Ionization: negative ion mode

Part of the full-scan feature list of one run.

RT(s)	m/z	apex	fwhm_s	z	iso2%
1084	357.707	6.1e1	22	-	-
1084	520.583	6.1e1	13	-	-
1084	508.598	6.0e1	8	-	-
1084	666.480	5.6e1	7	-	-
1084	309.774	5.5e1	8	-	-
1084	524.592	5.2e1	9	-	-
1084	298.778	5.1e1	14	-	-
1084	659.481	4.7e1	10	-	-
1084	366.709	4.4e1	8	-	-
1084	656.483	4.2e1	18	-	-
1084	407.694	4.2e1	5	-	-
1084	408.698	4.0e1	14	-	-
1085	361.700	7.9e1	11	-	-
1085	665.501	6.1e1	13	-	-
1085	521.588	6.1e1	10	-	-
1085	444.661	5.9e1	14	-	-
1085	504.599	5.4e1	10	-	-
1085	296.783	5.0e1	7	-	-
1085	581.546	4.3e1	12	-	-
1085	580.550	4.2e1	10	-	-
1085	741.434	3.8e1	10	-	-
1086	306.773	1.6e2	29	-	-
1086	303.771	9.9e1	27	-	-
1086	365.704	6.4e1	7	-	-
1086	587.539	4.6e1	6	-	-
1086	512.601	4.4e1	7	-	-
1086	586.556	4.2e1	8	-	-
1087	451.667	9.1e1	21	-	-
1087	663.491	5.4e1	5	-	-
1087	217.820	4.0e1	17	-	-
1088	366.716	5.1e1	6	-	-
1088	511.608	4.6e1	9	-	-
1090	365.709	4.7e1	17	-	-
1095	299.776	5.8e1	24	-	-
1097	454.663	3.8e1	5	-	-
1099	505.602	4.7e1	6	-	-
1100	310.774	5.5e1	18	-	-
1100	363.707	4.9e1	11	-	-
1101	310.770	5.6e1	7	-	-
1106	359.713	4.0e1	10	-	-
1107	246.923	4.2e1	24	-	-
1110	301.774	5.3e1	8	-	-
1111	361.699	4.1e1	18	-	-
1113	362.712	4.7e1	8	-	-
1116	360.711	4.4e1	32	-	-
1117	363.711	4.1e1	13	-	-
1119	359.707	3.8e1	4	-	-
1120	304.773	8.6e1	8	-	-
1124	305.772	6.6e1	8	-	-
1132	303.772	4.7e1	6	-	-
1134	306.772	7.3e1	5	-	-
1136	246.927	4.9e1	45	-	-
1144	307.775	5.5e1	15	-	-
1145	308.779	7.0e1	7	-	-
1148	310.777	4.1e1	13	-	-
1150	362.706	4.3e1	19	-	-
1156	364.712	4.2e1	16	-	-
1158	310.770	4.2e1	30	-	-
1164	363.708	3.9e1	12	-	-
